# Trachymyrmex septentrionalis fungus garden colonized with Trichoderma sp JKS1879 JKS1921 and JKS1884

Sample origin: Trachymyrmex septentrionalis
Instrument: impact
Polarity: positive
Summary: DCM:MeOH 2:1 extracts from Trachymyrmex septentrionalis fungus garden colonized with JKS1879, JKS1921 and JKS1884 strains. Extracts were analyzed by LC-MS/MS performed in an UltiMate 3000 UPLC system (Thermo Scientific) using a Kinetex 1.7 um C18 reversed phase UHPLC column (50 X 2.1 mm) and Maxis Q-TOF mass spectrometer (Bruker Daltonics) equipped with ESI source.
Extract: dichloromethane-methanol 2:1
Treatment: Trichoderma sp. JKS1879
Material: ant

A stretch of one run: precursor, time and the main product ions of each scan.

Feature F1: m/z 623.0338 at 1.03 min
mz <- c(393.9699, 413.9793, 415.9723, 455.9861, 475.9946, 477.9895, 540.0062, 541.0104, 558.0166, 623.0330)
intensity <- c(26, 17, 16, 18, 23, 40, 100, 14, 33, 92)

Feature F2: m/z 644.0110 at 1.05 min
mz <- c(183.9539, 245.9823, 261.0937, 399.9173, 582.0234, 602.0258, 603.0277, 604.0157, 641.4921, 644.0116)
intensity <- c(7, 7, 6, 6, 7, 34, 11, 6, 6, 100)

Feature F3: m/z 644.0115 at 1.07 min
mz <- c(271.2077, 313.9980, 373.9699, 518.0018, 562.0027, 582.0161, 602.0233, 603.0350, 637.9689, 644.0157)
intensity <- c(7, 7, 6, 6, 7, 6, 48, 13, 8, 100)

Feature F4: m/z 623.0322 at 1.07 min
mz <- c(331.9532, 393.9698, 413.9772, 415.9728, 455.9869, 475.9929, 477.9888, 540.0055, 558.0178, 623.0320)
intensity <- c(12, 22, 17, 16, 18, 25, 40, 100, 34, 100)

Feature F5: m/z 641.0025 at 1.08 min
mz <- c(187.0644, 338.9975, 540.0081, 562.0210, 583.0381, 584.6597, 602.0228, 603.0314, 604.0446, 622.0359)
intensity <- c(6, 7, 10, 7, 7, 6, 100, 15, 7, 12)

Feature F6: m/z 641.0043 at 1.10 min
mz <- c(203.0662, 444.8590, 538.0092, 539.9983, 582.0126, 602.0263, 603.0350, 604.0222, 622.0297, 641.0104)
intensity <- c(6, 5, 6, 8, 8, 100, 10, 6, 5, 9)

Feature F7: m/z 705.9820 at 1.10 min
mz <- c(413.9136, 475.9904, 518.0089, 582.0209, 602.0242, 603.0075, 644.0109, 645.0060, 685.9854, 705.9838)
intensity <- c(6, 7, 9, 8, 24, 10, 100, 22, 10, 63)

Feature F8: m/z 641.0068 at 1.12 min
mz <- c(310.9942, 373.9595, 518.0221, 539.9898, 582.0135, 602.0209, 602.9689, 603.0247, 637.9667, 641.0058)
intensity <- c(6, 6, 6, 6, 21, 100, 8, 14, 7, 11)

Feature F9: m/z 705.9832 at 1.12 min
mz <- c(228.9681, 500.8039, 582.0245, 602.0222, 622.0246, 644.0103, 645.0142, 646.0084, 685.9725, 705.9741)
intensity <- c(6, 5, 10, 35, 8, 100, 17, 13, 11, 41)

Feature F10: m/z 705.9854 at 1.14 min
mz <- c(538.0261, 540.0041, 562.0090, 582.0021, 582.0283, 602.0228, 603.0430, 622.0345, 644.0109, 645.0222)
intensity <- c(7, 7, 11, 8, 8, 51, 8, 7, 100, 14)

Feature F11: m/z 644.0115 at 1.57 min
mz <- c(393.9737, 436.0327, 518.0052, 582.0114, 602.0226, 603.0195, 617.9374, 637.9733, 639.9522, 644.0178)
intensity <- c(9, 8, 12, 15, 56, 24, 7, 7, 11, 100)

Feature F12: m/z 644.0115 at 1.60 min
mz <- c(286.9868, 332.9353, 517.9861, 538.0186, 540.0153, 562.0201, 602.0170, 603.0208, 617.9588, 644.0089)
intensity <- c(8, 7, 10, 8, 7, 7, 64, 11, 10, 100)

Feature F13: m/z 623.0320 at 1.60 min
mz <- c(393.9699, 413.9754, 415.9706, 455.9870, 475.9930, 477.9879, 540.0051, 541.0087, 558.0161, 623.0328)
intensity <- c(21, 15, 13, 17, 19, 35, 98, 12, 30, 100)

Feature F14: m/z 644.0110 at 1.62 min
mz <- c(248.9812, 455.9911, 517.9993, 538.0052, 542.0037, 562.0088, 582.0083, 602.0258, 603.0370, 644.0137)
intensity <- c(7, 12, 7, 8, 7, 9, 7, 51, 12, 100)

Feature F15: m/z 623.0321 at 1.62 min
mz <- c(393.9692, 413.9762, 415.9713, 455.9870, 475.9936, 477.9889, 540.0060, 541.0103, 558.0173, 623.0325)
intensity <- c(23, 14, 14, 20, 25, 40, 100, 13, 35, 99)

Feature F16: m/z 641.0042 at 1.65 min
mz <- c(289.9167, 454.0063, 538.0095, 540.0166, 582.0417, 601.9374, 602.0195, 603.0345, 622.0283, 641.0045)
intensity <- c(6, 6, 7, 14, 10, 9, 100, 19, 7, 29)

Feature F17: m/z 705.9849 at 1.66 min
mz <- c(532.9091, 549.9541, 582.0068, 602.0303, 603.0315, 622.0315, 644.0085, 645.0164, 646.0069, 685.9557)
intensity <- c(4, 4, 14, 29, 8, 11, 100, 14, 4, 8)

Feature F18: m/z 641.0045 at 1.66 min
mz <- c(331.2183, 393.9649, 396.0227, 455.9446, 518.0032, 540.0107, 602.0215, 603.0327, 604.0414, 637.9712)
intensity <- c(5, 5, 4, 4, 4, 5, 100, 12, 4, 7)

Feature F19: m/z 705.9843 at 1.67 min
mz <- c(384.9757, 539.9911, 582.0131, 602.0199, 603.0321, 622.0472, 644.0085, 645.0145, 657.9778, 705.9841)
intensity <- c(7, 6, 17, 44, 10, 7, 100, 36, 6, 52)

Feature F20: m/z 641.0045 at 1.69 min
mz <- c(456.0180, 539.9872, 540.0179, 541.9973, 582.0272, 602.0228, 603.0306, 604.0117, 637.9584, 641.0073)
intensity <- c(6, 5, 9, 7, 20, 100, 22, 7, 6, 17)

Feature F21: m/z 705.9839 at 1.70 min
mz <- c(483.1082, 583.0168, 602.0295, 603.0222, 622.0477, 622.1590, 644.0099, 645.0254, 685.9824, 705.9777)
intensity <- c(6, 11, 37, 12, 7, 6, 100, 15, 12, 73)

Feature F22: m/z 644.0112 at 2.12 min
mz <- c(354.0137, 455.9902, 477.9762, 519.0095, 540.0129, 582.0043, 602.0234, 603.0303, 619.9604, 644.0198)
intensity <- c(7, 8, 10, 8, 15, 9, 92, 10, 14, 100)

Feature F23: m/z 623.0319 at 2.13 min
mz <- c(393.9700, 413.9747, 415.9710, 455.9874, 475.9925, 477.9882, 540.0056, 541.0098, 558.0162, 623.0322)
intensity <- c(19, 13, 13, 19, 21, 39, 99, 10, 33, 100)

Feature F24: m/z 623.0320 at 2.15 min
mz <- c(393.9691, 413.9770, 415.9729, 455.9861, 475.9936, 477.9886, 540.0054, 541.0089, 558.0159, 623.0318)
intensity <- c(19, 13, 12, 17, 19, 34, 86, 11, 28, 100)

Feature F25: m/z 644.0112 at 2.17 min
mz <- c(254.9433, 268.9879, 517.9915, 540.0113, 582.0122, 602.0249, 603.0145, 604.0229, 638.9360, 644.0117)
intensity <- c(8, 6, 8, 9, 16, 60, 12, 7, 7, 100)

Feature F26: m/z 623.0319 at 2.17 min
mz <- c(393.9692, 413.9768, 415.9725, 455.9867, 475.9920, 477.9892, 540.0052, 541.0085, 558.0164, 623.0310)
intensity <- c(24, 17, 16, 19, 22, 40, 98, 12, 33, 100)

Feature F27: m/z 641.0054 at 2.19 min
mz <- c(358.0096, 368.0265, 455.9966, 538.0092, 539.9228, 582.0184, 602.0211, 603.0203, 637.9898, 641.0052)
intensity <- c(4, 4, 5, 3, 3, 6, 100, 10, 5, 6)

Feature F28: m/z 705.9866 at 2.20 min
mz <- c(228.9775, 288.8658, 602.0190, 603.0270, 622.0252, 644.0120, 645.0143, 685.9602, 704.0278, 705.9771)
intensity <- c(6, 6, 37, 19, 7, 100, 11, 10, 7, 47)

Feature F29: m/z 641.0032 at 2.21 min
mz <- c(359.1101, 361.9515, 538.0204, 540.0048, 562.0107, 582.0172, 602.0237, 603.0212, 637.9871, 640.9994)
intensity <- c(4, 4, 6, 5, 6, 5, 100, 11, 6, 13)

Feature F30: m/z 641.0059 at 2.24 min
mz <- c(248.9803, 453.9950, 455.9925, 518.0099, 539.9719, 582.0093, 602.0273, 602.9868, 603.0267, 641.0067)
intensity <- c(4, 3, 4, 5, 6, 13, 100, 6, 8, 14)

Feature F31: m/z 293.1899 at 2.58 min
mz <- c(102.0971, 123.1198, 128.1091, 129.1069, 145.0407, 193.1407, 202.1081, 203.1128, 228.1301, 242.1880)
intensity <- c(15, 16, 4, 4, 4, 3, 100, 19, 6, 4)

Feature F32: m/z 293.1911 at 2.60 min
mz <- c(100.0572, 102.0963, 123.1214, 128.1104, 145.0527, 146.0536, 162.0773, 193.1435, 202.1086, 203.1123)
intensity <- c(3, 45, 35, 5, 27, 5, 4, 10, 100, 19)

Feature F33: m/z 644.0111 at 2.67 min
mz <- c(286.9372, 371.2043, 520.0148, 540.0261, 562.0159, 582.0068, 602.0283, 603.0225, 637.9907, 644.0158)
intensity <- c(8, 9, 8, 11, 11, 19, 89, 18, 10, 100)

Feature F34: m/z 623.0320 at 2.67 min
mz <- c(393.9691, 413.9773, 415.9711, 455.9875, 475.9924, 477.9889, 540.0060, 541.0067, 558.0160, 623.0326)
intensity <- c(21, 11, 13, 18, 19, 35, 100, 10, 29, 95)

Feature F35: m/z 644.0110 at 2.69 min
mz <- c(272.0003, 373.9739, 455.9961, 518.0003, 540.0074, 582.0219, 602.0266, 603.0262, 637.9780, 644.0106)
intensity <- c(12, 12, 15, 17, 15, 21, 97, 20, 17, 100)

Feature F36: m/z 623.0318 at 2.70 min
mz <- c(331.9528, 393.9707, 413.9752, 415.9722, 455.9864, 475.9923, 477.9891, 540.0056, 558.0168, 623.0320)
intensity <- c(11, 20, 12, 12, 18, 20, 34, 90, 31, 100)

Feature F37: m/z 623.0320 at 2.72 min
mz <- c(393.9692, 413.9765, 415.9723, 455.9870, 475.9917, 477.9888, 540.0055, 541.0074, 558.0156, 623.0319)
intensity <- c(24, 15, 13, 17, 22, 38, 100, 11, 34, 100)

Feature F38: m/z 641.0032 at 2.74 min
mz <- c(357.0673, 414.8770, 477.9824, 481.1721, 540.0058, 582.0208, 602.0247, 603.0168, 619.9564, 641.0016)
intensity <- c(4, 4, 5, 4, 4, 8, 100, 11, 4, 9)

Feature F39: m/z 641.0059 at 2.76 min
mz <- c(310.9406, 455.9991, 477.9768, 539.9995, 582.0143, 602.0204, 603.0256, 622.0321, 637.9797, 641.0141)
intensity <- c(3, 4, 6, 7, 10, 100, 15, 5, 4, 8)

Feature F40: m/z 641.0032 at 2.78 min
mz <- c(337.2057, 360.2501, 372.9938, 455.9861, 518.0005, 540.0013, 582.0145, 586.4150, 602.0220, 603.0179)
intensity <- c(4, 4, 5, 5, 6, 6, 13, 5, 100, 20)

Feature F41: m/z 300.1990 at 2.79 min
mz <- c(116.1118, 123.1208, 145.0516, 159.0687, 202.1085, 216.1247, 227.1435, 245.1473, 250.1498, 298.2023)
intensity <- c(9, 24, 25, 16, 54, 100, 12, 21, 8, 10)

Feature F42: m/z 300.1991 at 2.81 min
mz <- c(99.0519, 123.1216, 140.1479, 145.0529, 159.0656, 202.1082, 216.1245, 217.1303, 227.1371, 245.1502)
intensity <- c(13, 32, 13, 24, 15, 100, 75, 13, 13, 39)

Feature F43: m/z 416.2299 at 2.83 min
mz <- c(102.0944, 115.0469, 123.1202, 145.0537, 159.0684, 202.1093, 216.1249, 217.1248, 242.1407, 416.2288)
intensity <- c(4, 4, 12, 5, 29, 24, 100, 13, 7, 12)

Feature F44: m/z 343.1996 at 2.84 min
mz <- c(123.1200, 145.0527, 202.1084, 203.1023, 203.1183, 204.1175, 227.1544, 228.1304, 300.9040, 341.2357)
intensity <- c(8, 21, 100, 8, 10, 10, 7, 6, 7, 9)

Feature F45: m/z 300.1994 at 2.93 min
mz <- c(102.0976, 123.1201, 145.0529, 159.0672, 193.1367, 202.1087, 203.1125, 216.1246, 228.1230, 239.0910)
intensity <- c(28, 39, 14, 12, 10, 100, 9, 48, 9, 26)

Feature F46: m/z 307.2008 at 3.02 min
mz <- c(99.0535, 114.1313, 115.1326, 121.1024, 133.1043, 162.0778, 215.0277, 226.0851, 285.1759, 300.8561)
intensity <- c(12, 100, 10, 5, 7, 7, 4, 5, 5, 6)

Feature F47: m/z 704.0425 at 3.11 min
mz <- c(166.1650, 216.1203, 323.1847, 582.0406, 602.0221, 603.0350, 624.0093, 644.0111, 645.0142, 685.9822)
intensity <- c(5, 6, 5, 8, 14, 6, 5, 100, 10, 7)

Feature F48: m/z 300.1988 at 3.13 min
mz <- c(175.0758, 177.0911, 179.0734, 199.1116, 202.1085, 203.0720, 221.0813, 222.0859, 245.1208, 263.1318)
intensity <- c(25, 23, 18, 25, 52, 39, 100, 23, 26, 20)

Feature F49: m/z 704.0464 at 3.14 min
mz <- c(237.1086, 268.1252, 409.1199, 414.0998, 415.9808, 507.0717, 602.0210, 622.0297, 644.0068, 645.0230)
intensity <- c(8, 8, 8, 9, 7, 8, 15, 15, 100, 25)

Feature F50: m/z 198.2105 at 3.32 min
mz <- c(95.0921, 140.1448, 141.0939, 142.0992, 143.0401, 171.0723, 179.0605, 183.1882, 189.0808, 190.0905)
intensity <- c(46, 31, 50, 16, 16, 20, 26, 23, 100, 20)

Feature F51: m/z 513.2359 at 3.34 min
mz <- c(197.0503, 207.0934, 215.0603, 233.0703, 234.0741, 251.0806, 355.1421, 356.1455, 373.1524, 374.1535)
intensity <- c(8, 8, 13, 100, 9, 32, 21, 4, 20, 4)

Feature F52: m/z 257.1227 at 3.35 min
mz <- c(102.0967, 123.1230, 141.0937, 189.0823, 197.0469, 202.1102, 207.0923, 215.0587, 233.0703, 251.0809)
intensity <- c(17, 8, 42, 11, 12, 20, 28, 13, 100, 29)

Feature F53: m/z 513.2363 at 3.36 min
mz <- c(197.0557, 207.0958, 215.0598, 216.0665, 217.0758, 233.0690, 234.0776, 251.0817, 355.1416, 373.1560)
intensity <- c(10, 9, 17, 3, 3, 100, 8, 27, 19, 14)

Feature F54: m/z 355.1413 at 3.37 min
mz <- c(99.0538, 145.0516, 159.0659, 189.0816, 202.1076, 207.0928, 215.0595, 216.1253, 233.0684, 251.0806)
intensity <- c(17, 16, 16, 32, 57, 14, 18, 100, 84, 19)

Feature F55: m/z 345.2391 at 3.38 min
mz <- c(114.0964, 114.1322, 115.1356, 120.0843, 175.1206, 185.1050, 233.1662, 234.1669, 261.1611, 288.2033)
intensity <- c(4, 100, 9, 26, 15, 11, 21, 4, 5, 9)

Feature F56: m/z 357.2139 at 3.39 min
mz <- c(123.1216, 143.0970, 145.0509, 159.0689, 202.1077, 216.1235, 217.1256, 228.1210, 233.0672, 245.1496)
intensity <- c(30, 17, 14, 25, 57, 100, 11, 13, 15, 18)

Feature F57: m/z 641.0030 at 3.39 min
mz <- c(160.0666, 311.0034, 311.0294, 324.1870, 540.0064, 581.9971, 602.0232, 602.1063, 603.0272, 641.0054)
intensity <- c(9, 13, 9, 9, 10, 9, 100, 12, 16, 48)

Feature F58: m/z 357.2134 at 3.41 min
mz <- c(99.0474, 114.1310, 115.0423, 123.1240, 145.0511, 159.0679, 176.0903, 202.1088, 216.1230, 217.1281)
intensity <- c(12, 24, 16, 28, 7, 26, 8, 78, 100, 19)

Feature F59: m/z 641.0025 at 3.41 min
mz <- c(155.0509, 181.0384, 331.1976, 431.1640, 540.0073, 582.0147, 602.0209, 603.0181, 637.9676, 641.0018)
intensity <- c(6, 6, 6, 5, 9, 12, 100, 20, 7, 20)

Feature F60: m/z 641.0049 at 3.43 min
mz <- c(165.0949, 277.1147, 309.1553, 330.9696, 477.1670, 518.0020, 582.0147, 602.0203, 603.0189, 641.0123)
intensity <- c(6, 7, 6, 6, 5, 9, 14, 100, 32, 17)
